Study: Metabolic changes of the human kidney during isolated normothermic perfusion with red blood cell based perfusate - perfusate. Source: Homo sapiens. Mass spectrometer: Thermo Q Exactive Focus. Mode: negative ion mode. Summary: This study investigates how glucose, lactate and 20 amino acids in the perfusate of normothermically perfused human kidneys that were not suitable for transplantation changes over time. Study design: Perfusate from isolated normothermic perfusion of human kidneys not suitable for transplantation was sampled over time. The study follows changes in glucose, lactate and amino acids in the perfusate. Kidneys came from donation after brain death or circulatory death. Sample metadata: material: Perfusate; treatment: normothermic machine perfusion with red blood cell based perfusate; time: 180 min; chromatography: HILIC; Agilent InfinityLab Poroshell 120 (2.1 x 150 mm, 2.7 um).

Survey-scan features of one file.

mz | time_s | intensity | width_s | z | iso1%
328.484 | 204 | 1.2e5 | 28 | - | -
354.986 | 204 | 8.8e4 | 27 | - | -
327.485 | 204 | 6.4e4 | 27 | - | -
407.989 | 204 | 4.4e4 | 26 | - | -
695.997 | 204 | 3.8e4 | 33 | - | -
382.486 | 204 | 3.4e4 | 17 | - | -
246.982 | 204 | 9.2e4 | 28 | - | -
358.980 | 204 | 3.6e4 | 30 | - | -
222.010 | 205 | 6.0e4 | 70 | - | -
234.931 | 205 | 4.2e4 | 46 | - | -
355.984 | 205 | 8.4e4 | 25 | - | -
110.917 | 206 | 1.2e5 | 37 | - | -
197.958 | 206 | 1.0e5 | 49 | - | -
96.988 | 206 | 4.0e4 | 21 | - | -
127.943 | 206 | 2.1e5 | 39 | - | -
301.982 | 206 | 1.3e5 | 30 | - | -
460.992 | 206 | 1.2e5 | 28 | 1 | 34
356.983 | 206 | 9.6e4 | 23 | - | -
489.491 | 206 | 3.6e4 | 14 | - | -
458.995 | 206 | 3.4e4 | 34 | - | -
143.970 | 206 | 3.4e4 | 28 | - | -
490.489 | 207 | 3.4e4 | 25 | - | -
332.916 | 207 | 1.5e5 | 47 | - | -
257.939 | 207 | 1.5e5 | 124 | - | -
258.921 | 207 | 5.8e4 | 38 | - | -
311.912 | 207 | 3.6e4 | 38 | - | -
839.000 | 207 | 3.5e4 | 14 | - | -
332.478 | 207 | 3.4e4 | 25 | - | -
200.951 | 207 | 3.4e4 | 43 | - | -
158.049 | 207 | 3.0e4 | 46 | - | -
329.483 | 207 | 1.5e5 | 28 | - | -
330.481 | 207 | 1.2e5 | 29 | - | -
498.991 | 207 | 6.7e4 | 12 | - | -
409.986 | 207 | 6.6e4 | 24 | - | -
314.905 | 207 | 5.4e4 | 41 | - | -
466.984 | 207 | 5.3e4 | 29 | - | -
357.981 | 207 | 4.9e4 | 29 | - | -
839.998 | 207 | 4.4e4 | 24 | - | -
693.999 | 207 | 3.8e4 | 19 | - | -
356.915 | 207 | 3.8e4 | 36 | 1 | 37
500.988 | 207 | 2.9e4 | 16 | - | -
331.480 | 208 | 8.2e4 | 23 | - | -
837.003 | 208 | 4.2e4 | 23 | - | -
943.006 | 208 | 3.0e4 | 5 | 2 | 67
408.987 | 208 | 3.2e4 | 21 | - | -
381.487 | 208 | 2.9e4 | 19 | - | -
464.987 | 209 | 1.1e5 | 33 | - | -
331.919 | 210 | 9.1e4 | 47 | - | -
837.336 | 210 | 4.5e4 | 19 | - | -
434.893 | 210 | 3.4e4 | 31 | - | -
185.022 | 210 | 5.6e4 | 60 | - | -
226.005 | 210 | 4.0e4 | 72 | - | -
200.931 | 213 | 1.0e5 | 98 | - | -
259.936 | 213 | 5.1e4 | 105 | - | -
210.932 | 214 | 1.9e5 | 70 | - | -
198.934 | 214 | 7.8e4 | 99 | - | -
209.934 | 214 | 4.8e4 | 66 | - | -
85.029 | 214 | 3.6e4 | 123 | - | -
202.961 | 218 | 3.5e4 | 45 | - | -
123.022 | 220 | 3.9e4 | 33 | - | -
167.834 | 220 | 9.1e4 | 34 | - | -
168.832 | 220 | 1.3e5 | 38 | - | -
280.938 | 220 | 5.8e4 | 87 | - | -
221.970 | 220 | 5.3e4 | 74 | - | -
251.945 | 221 | 1.1e5 | 60 | - | -
279.057 | 221 | 4.3e4 | 33 | - | -
222.968 | 221 | 2.4e5 | 73 | - | -
254.939 | 222 | 1.8e5 | 56 | - | -
253.942 | 222 | 8.6e4 | 56 | - | -
183.934 | 222 | 4.1e4 | 21 | - | -
277.060 | 222 | 1.4e5 | 35 | 1 | 12
279.960 | 222 | 6.8e4 | 21 | - | -
286.925 | 222 | 6.3e4 | 21 | - | -
160.044 | 222 | 1.4e5 | 17 | - | -
237.916 | 222 | 1.2e5 | 22 | - | -
239.913 | 222 | 8.1e4 | 22 | - | -
288.922 | 222 | 5.9e4 | 23 | - | -
317.890 | 222 | 3.1e4 | 21 | - | -
142.925 | 223 | 5.1e4 | 26 | - | -
204.942 | 223 | 4.7e4 | 20 | - | -
151.040 | 223 | 3.5e4 | 93 | - | -
196.855 | 223 | 3.0e4 | 27 | - | -
131.035 | 223 | 1.8e5 | 15 | - | -
97.965 | 223 | 4.9e4 | 31 | - | -
134.852 | 223 | 2.9e4 | 15 | - | -
240.910 | 224 | 2.9e4 | 21 | - | -
186.002 | 224 | 5.7e4 | 30 | - | -
162.940 | 224 | 2.9e4 | 32 | - | -
175.965 | 225 | 6.1e4 | 27 | - | -
184.005 | 225 | 8.4e4 | 30 | - | -
247.990 | 225 | 5.5e4 | 43 | - | -
316.890 | 225 | 1.2e5 | 22 | - | -
161.935 | 226 | 2.1e5 | 29 | - | -
237.008 | 226 | 4.1e4 | 27 | - | -
131.071 | 226 | 1.3e5 | 26 | - | -
196.903 | 226 | 6.6e4 | 59 | - | -
232.801 | 227 | 3.4e4 | 8 | - | -
176.961 | 227 | 1.9e5 | 29 | - | -
173.968 | 227 | 1.3e5 | 27 | - | -
115.921 | 227 | 3.2e4 | 22 | - | -
149.025 | 228 | 3.0e4 | 31 | - | -
236.918 | 228 | 2.9e4 | 19 | - | -
337.034 | 230 | 3.4e4 | 22 | - | -
315.894 | 230 | 3.4e4 | 25 | - | -
439.970 | 231 | 5.7e4 | 37 | - | -
211.977 | 231 | 3.9e4 | 27 | - | -
154.881 | 231 | 5.5e4 | 44 | - | -
232.801 | 232 | 3.1e4 | 5 | - | -
270.798 | 233 | 4.2e4 | 31 | - | -
201.983 | 233 | 9.5e4 | 30 | - | -
157.036 | 233 | 3.7e4 | 25 | - | -
229.119 | 233 | 6.7e4 | 42 | - | -
217.030 | 233 | 4.2e4 | 38 | - | -
150.887 | 234 | 1.4e5 | 48 | - | -
162.934 | 234 | 5.4e4 | 26 | - | -
226.996 | 234 | 5.2e4 | 49 | - | -
212.839 | 234 | 3.3e4 | 32 | - | -
267.037 | 234 | 4.1e4 | 26 | - | -
333.040 | 235 | 9.3e4 | 25 | - | -
238.802 | 235 | 2.9e4 | 28 | - | -
380.014 | 236 | 1.5e5 | 52 | - | -
232.801 | 236 | 4.2e4 | 8 | - | -
265.039 | 236 | 4.1e4 | 26 | - | -
134.047 | 236 | 2.9e4 | 32 | - | -
382.011 | 236 | 1.1e5 | 43 | - | -
335.037 | 236 | 1.0e5 | 24 | - | -
228.804 | 236 | 4.7e4 | 27 | - | -
266.804 | 236 | 3.8e4 | 30 | - | -
234.803 | 236 | 5.6e4 | 26 | - | -
208.845 | 236 | 4.7e4 | 40 | - | -
231.803 | 236 | 4.4e4 | 30 | - | -
225.024 | 236 | 3.4e4 | 38 | - | -
152.884 | 237 | 1.5e5 | 47 | - | -
268.801 | 237 | 6.4e4 | 32 | - | -
261.087 | 238 | 8.8e4 | 25 | - | -
210.842 | 238 | 6.0e4 | 42 | - | -
175.047 | 238 | 2.1e5 | 29 | - | -
236.799 | 239 | 5.8e4 | 26 | - | -
263.084 | 239 | 3.6e4 | 22 | - | -
437.973 | 239 | 5.2e4 | 31 | - | -
113.055 | 240 | 1.6e5 | 28 | - | -
113.049 | 240 | 3.9e4 | 29 | - | -
230.801 | 241 | 6.0e4 | 29 | - | -
215.033 | 241 | 1.2e5 | 48 | - | -
233.799 | 242 | 3.6e4 | 27 | - | -
243.135 | 242 | 3.2e4 | 45 | - | -
174.023 | 242 | 6.6e4 | 29 | - | -
232.802 | 242 | 4.4e4 | 9 | - | -
157.027 | 243 | 3.0e4 | 19 | - | -
259.820 | 244 | 5.2e4 | 16 | - | -
255.823 | 244 | 4.4e4 | 16 | - | -
258.837 | 244 | 3.0e4 | 39 | - | -
261.822 | 244 | 6.3e4 | 15 | - | -
181.072 | 244 | 5.2e4 | 37 | - | -
258.822 | 244 | 4.8e4 | 16 | - | -
125.024 | 245 | 1.2e5 | 30 | - | -
157.976 | 246 | 8.2e4 | 36 | - | -
199.038 | 246 | 2.6e5 | 34 | 1 | 8
257.820 | 246 | 4.8e4 | 17 | - | -
263.818 | 246 | 3.9e4 | 13 | - | -
118.059 | 247 | 3.0e4 | 44 | - | -
201.035 | 248 | 8.5e4 | 30 | - | -
124.984 | 248 | 7.3e4 | 33 | - | -
214.022 | 248 | 9.4e4 | 31 | - | -
121.944 | 249 | 1.8e5 | 60 | - | -
304.078 | 249 | 3.7e4 | 35 | - | -
166.023 | 249 | 6.0e4 | 57 | - | -
105.019 | 249 | 3.4e4 | 5 | - | -
155.865 | 251 | 4.9e4 | 27 | - | -
134.853 | 251 | 3.5e4 | 16 | - | -
134.937 | 251 | 3.3e4 | 9 | - | -
209.949 | 252 | 4.4e4 | 23 | - | -
134.936 | 252 | 3.5e4 | 21 | - | -
153.868 | 254 | 6.3e4 | 30 | - | -
148.970 | 254 | 3.7e4 | 66 | - | -
186.077 | 255 | 5.0e4 | 26 | - | -
178.051 | 255 | 1.4e5 | 32 | - | -
86.000 | 256 | 1.0e5 | 295 | - | -
105.019 | 256 | 3.5e4 | 3 | - | -
193.854 | 257 | 1.1e5 | 68 | - | -
177.906 | 258 | 5.5e4 | 51 | - | -
179.902 | 259 | 3.7e4 | 55 | - | -
357.937 | 259 | 3.8e4 | 70 | - | -
191.858 | 260 | 2.3e5 | 67 | - | -
243.062 | 260 | 7.7e4 | 55 | - | -
226.057 | 260 | 5.0e4 | 47 | - | -
187.051 | 260 | 3.1e4 | 63 | - | -
174.887 | 267 | 4.5e4 | 58 | - | -
239.092 | 272 | 3.8e4 | 26 | - | -
204.067 | 273 | 6.5e4 | 53 | - | -
146.028 | 278 | 1.9e5 | 39 | - | -
127.001 | 279 | 1.4e5 | 44 | - | -
407.033 | 282 | 5.4e4 | 81 | - | -
152.939 | 283 | 3.1e4 | 48 | - | -
223.082 | 283 | 1.8e5 | 43 | - | -
223.020 | 284 | 3.1e4 | 63 | - | -
99.006 | 284 | 4.5e4 | 56 | - | -
163.061 | 286 | 3.7e4 | 40 | - | -
201.906 | 288 | 4.4e4 | 69 | - | -
123.056 | 289 | 2.2e5 | 334 | - | -
187.051 | 289 | 2.9e4 | 11 | - | -
101.024 | 293 | 1.0e5 | 55 | - | -
267.073 | 293 | 8.2e4 | 47 | - | -
105.019 | 293 | 4.1e4 | 60 | - | -
176.984 | 293 | 4.1e4 | 44 | - | -
89.002 | 293 | 3.2e4 | 8 | - | -
172.958 | 295 | 5.4e4 | 50 | - | -
89.047 | 295 | 3.3e4 | 2 | - | -
96.986 | 295 | 8.3e4 | 303 | - | -
81.046 | 295 | 6.7e4 | 101 | - | -
332.084 | 296 | 5.8e4 | 57 | - | -
221.104 | 297 | 2.0e5 | 288 | - | -
218.876 | 297 | 1.6e5 | 77 | - | -
214.047 | 297 | 4.2e4 | 74 | - | -
220.873 | 301 | 5.3e4 | 62 | - | -
89.047 | 302 | 4.0e4 | 2 | - | -
89.001 | 304 | 5.5e4 | 5 | - | -
247.892 | 304 | 3.7e4 | 33 | - | -
181.051 | 307 | 2.9e4 | 39 | - | -
115.040 | 308 | 1.3e5 | 49 | - | -
210.088 | 308 | 1.5e5 | 248 | 1 | 12
89.002 | 310 | 9.0e4 | 4 | - | -
89.046 | 310 | 7.9e4 | 5 | - | -
235.120 | 310 | 6.0e4 | 225 | - | -
89.002 | 311 | 1.0e5 | 2 | - | -
147.066 | 313 | 1.4e5 | 54 | - | -
134.080 | 315 | 3.9e4 | 240 | - | -
89.001 | 316 | 1.6e5 | 1 | - | -
89.046 | 316 | 1.5e5 | 5 | - | -
89.042 | 316 | 3.1e4 | 6 | - | -
89.042 | 317 | 3.4e4 | 8 | - | -
89.002 | 318 | 1.7e5 | 3 | - | -
89.048 | 319 | 1.3e5 | 2 | - | -
192.078 | 320 | 5.1e4 | 223 | - | -
162.957 | 320 | 3.4e4 | 34 | - | -
89.006 | 321 | 4.8e4 | 2 | - | -
147.056 | 321 | 4.3e4 | 36 | - | -
89.002 | 321 | 2.0e5 | 3 | - | -
160.954 | 321 | 9.7e4 | 247 | - | -
193.100 | 321 | 3.5e4 | 5 | - | -
215.074 | 321 | 3.0e4 | 23 | - | -
143.035 | 322 | 5.7e4 | 49 | - | -
89.046 | 322 | 2.1e5 | 3 | - | -
103.004 | 322 | 3.2e4 | 43 | - | -
188.950 | 322 | 1.6e5 | 44 | - | -
125.001 | 322 | 1.3e5 | 55 | - | -
183.934 | 322 | 6.2e4 | 139 | - | -
89.002 | 323 | 2.3e5 | 3 | - | -
188.049 | 323 | 4.3e4 | 2 | - | -
159.076 | 323 | 8.9e4 | 282 | - | -
92.034 | 323 | 4.6e4 | 4 | - | -
224.104 | 323 | 3.2e4 | 18 | - | -
150.112 | 324 | 3.1e4 | 35 | - | -
89.046 | 324 | 2.1e5 | 1 | - | -
161.072 | 324 | 5.2e4 | 122 | - | -
319.152 | 324 | 4.4e4 | 223 | - | -
89.047 | 325 | 2.5e5 | 6 | - | -
213.004 | 325 | 8.9e4 | 53 | - | -
131.061 | 325 | 4.8e4 | 245 | - | -
118.927 | 325 | 3.7e4 | 3 | - | -
92.034 | 325 | 3.5e4 | 3 | - | -
349.074 | 326 | 1.8e5 | 196 | - | -
231.068 | 326 | 2.9e4 | 26 | - | -
84.009 | 326 | 2.4e5 | 114 | - | -
216.854 | 326 | 1.4e5 | 172 | - | -
292.923 | 326 | 3.6e4 | 28 | - | -
346.944 | 326 | 4.2e4 | 18 | - | -
217.854 | 326 | 3.3e4 | 56 | - | -
373.963 | 326 | 2.9e4 | 34 | - | -
161.913 | 327 | 2.4e5 | 125 | - | -
215.138 | 327 | 5.1e4 | 283 | - | -
92.034 | 327 | 4.0e4 | 2 | - | -
89.002 | 327 | 2.5e5 | 5 | - | -
488.124 | 327 | 3.2e4 | 4 | - | -
258.997 | 327 | 6.2e4 | 37 | - | -
161.108 | 328 | 1.2e5 | 264 | - | -
157.012 | 328 | 9.0e4 | 120 | - | -
253.119 | 328 | 6.5e4 | 42 | - | -
71.014 | 328 | 3.3e4 | 4 | - | -
89.007 | 328 | 5.8e4 | 3 | - | -
164.091 | 328 | 5.6e4 | 237 | - | -
276.135 | 328 | 4.5e4 | 39 | - | -
207.139 | 329 | 3.3e4 | 21 | - | -
89.046 | 329 | 1.8e5 | 3 | - | -
148.980 | 329 | 1.6e5 | 63 | - | -
251.115 | 329 | 6.7e4 | 34 | - | -
174.041 | 329 | 5.8e4 | 51 | - | -
181.061 | 329 | 3.2e4 | 11 | - | -
227.130 | 329 | 2.9e4 | 13 | - | -
114.024 | 330 | 5.6e4 | 38 | - | -
199.998 | 330 | 4.1e4 | 9 | - | -
115.921 | 330 | 8.8e4 | 59 | - | -
92.034 | 330 | 4.0e4 | 2 | - | -
158.956 | 330 | 1.0e5 | 272 | - | -
207.048 | 330 | 3.2e4 | 15 | - | -
89.048 | 331 | 5.3e4 | 2 | - | -
92.034 | 331 | 4.5e4 | 3 | - | -
105.960 | 332 | 3.0e4 | 5 | - | -
115.021 | 332 | 2.5e5 | 60 | - | -
89.006 | 333 | 3.4e4 | 3 | - | -
89.047 | 333 | 2.6e5 | 9 | - | -
221.012 | 333 | 8.3e4 | 38 | - | -
214.946 | 333 | 7.6e4 | 38 | - | -
135.031 | 333 | 3.8e4 | 4 | - | -
187.111 | 333 | 4.2e4 | 23 | - | -
313.052 | 334 | 7.0e4 | 43 | - | -
270.976 | 334 | 6.0e4 | 36 | - | -
89.042 | 334 | 5.8e4 | 5 | - | -
156.057 | 334 | 3.1e4 | 6 | - | -
89.003 | 334 | 2.0e5 | 6 | - | -
288.986 | 335 | 2.7e5 | 44 | - | -
211.009 | 335 | 4.0e4 | 30 | - | -
205.052 | 335 | 3.9e4 | 37 | - | -
92.034 | 335 | 3.8e4 | 3 | - | -
134.031 | 335 | 4.0e4 | 23 | - | -
135.027 | 335 | 1.3e5 | 42 | - | -
243.968 | 335 | 6.9e4 | 39 | - | -
925.706 | 335 | 4.5e4 | 34 | - | -
287.990 | 336 | 6.9e4 | 43 | - | -
377.113 | 336 | 6.1e4 | 48 | - | -
194.093 | 336 | 5.3e4 | 263 | - | -
249.079 | 336 | 3.3e4 | 21 | - | -
186.923 | 336 | 4.6e4 | 39 | - | -
126.998 | 336 | 4.2e4 | 42 | - | -
92.034 | 336 | 3.7e4 | 3 | - | -
162.914 | 336 | 3.6e4 | 63 | - | -
289.986 | 336 | 3.5e4 | 25 | - | -
167.837 | 337 | 1.4e5 | 26 | - | -
392.959 | 337 | 4.3e4 | 29 | - | -
163.008 | 337 | 4.6e4 | 113 | - | -
140.009 | 337 | 3.1e4 | 7 | - | -
174.002 | 338 | 2.2e5 | 69 | - | -
169.834 | 338 | 1.7e5 | 144 | - | -
179.034 | 338 | 3.5e4 | 44 | - | -
255.994 | 338 | 3.2e4 | 23 | - | -
180.059 | 338 | 1.6e5 | 40 | - | -
217.012 | 338 | 9.7e4 | 41 | - | -
378.106 | 338 | 3.4e4 | 10 | - | -
387.003 | 338 | 3.4e4 | 2 | - | -
241.031 | 338 | 3.2e4 | 20 | - | -
175.124 | 338 | 7.5e4 | 272 | - | -
191.108 | 338 | 3.9e4 | 135 | - | -
151.042 | 338 | 3.9e4 | 38 | - | -
89.047 | 339 | 2.6e5 | 4 | - | -
151.061 | 339 | 1.0e5 | 62 | - | -
151.026 | 339 | 7.2e4 | 10 | - | -
89.042 | 339 | 5.1e4 | 2 | - | -
192.998 | 339 | 5.1e4 | 29 | - | -
84.009 | 339 | 2.5e5 | 19 | - | -
167.837 | 339 | 1.5e5 | 1 | - | -
174.056 | 339 | 8.2e4 | 26 | - | -
180.078 | 339 | 5.8e4 | 228 | - | -
130.066 | 339 | 3.6e4 | 13 | - | -
118.927 | 340 | 3.6e4 | 13 | - | -
118.005 | 341 | 5.0e4 | 256 | - | -
170.082 | 341 | 7.8e4 | 45 | - | -
105.019 | 342 | 4.4e4 | 31 | - | -
167.837 | 343 | 1.4e5 | 14 | - | -
171.832 | 343 | 9.1e4 | 145 | - | -
173.829 | 343 | 2.9e4 | 17 | - | -
172.031 | 343 | 6.0e4 | 41 | - | -
188.049 | 343 | 5.4e4 | 6 | - | -
239.104 | 343 | 4.9e4 | 44 | - | -
222.108 | 343 | 3.1e4 | 33 | - | -
257.240 | 344 | 4.8e4 | 121 | - | -
186.975 | 344 | 4.6e4 | 20 | - | -
188.921 | 344 | 3.0e4 | 31 | - | -
89.047 | 344 | 2.5e5 | 1 | - | -
89.001 | 345 | 2.0e5 | 1 | - | -
152.035 | 345 | 6.2e4 | 206 | - | -
315.254 | 345 | 4.4e4 | 141 | - | -
89.002 | 345 | 2.3e5 | 2 | - | -
132.035 | 345 | 4.0e4 | 91 | - | -
133.031 | 347 | 1.4e5 | 95 | - | -
148.096 | 347 | 1.1e5 | 265 | - | -
135.031 | 348 | 4.4e4 | 95 | - | -
89.002 | 348 | 2.3e5 | 2 | - | -
89.006 | 348 | 3.0e4 | 2 | - | -
89.002 | 349 | 2.2e5 | 1 | - | -
105.019 | 349 | 4.0e4 | 4 | - | -
237.005 | 349 | 3.4e4 | 15 | - | -
89.006 | 350 | 4.0e4 | 5 | - | -
89.002 | 350 | 2.1e5 | 5 | - | -
89.048 | 350 | 1.4e5 | 1 | - | -
89.046 | 351 | 2.0e5 | 1 | - | -
245.093 | 352 | 4.0e4 | 25 | - | -
188.049 | 353 | 4.7e4 | 5 | - | -
92.034 | 353 | 3.6e4 | 4 | - | -
186.976 | 354 | 3.4e4 | 8 | - | -
204.925 | 354 | 3.0e4 | 6 | - | -
92.034 | 355 | 3.8e4 | 4 | - | -
155.874 | 355 | 5.2e4 | 88 | - | -
89.047 | 356 | 1.7e5 | 3 | - | -
89.008 | 357 | 2.9e4 | 5 | - | -
92.034 | 359 | 4.0e4 | 3 | - | -
89.002 | 360 | 1.6e5 | 7 | - | -
150.075 | 361 | 4.2e4 | 118 | - | -
92.034 | 361 | 4.0e4 | 2 | - | -
89.047 | 363 | 1.5e5 | 5 | - | -
137.072 | 364 | 5.5e4 | 107 | - | -
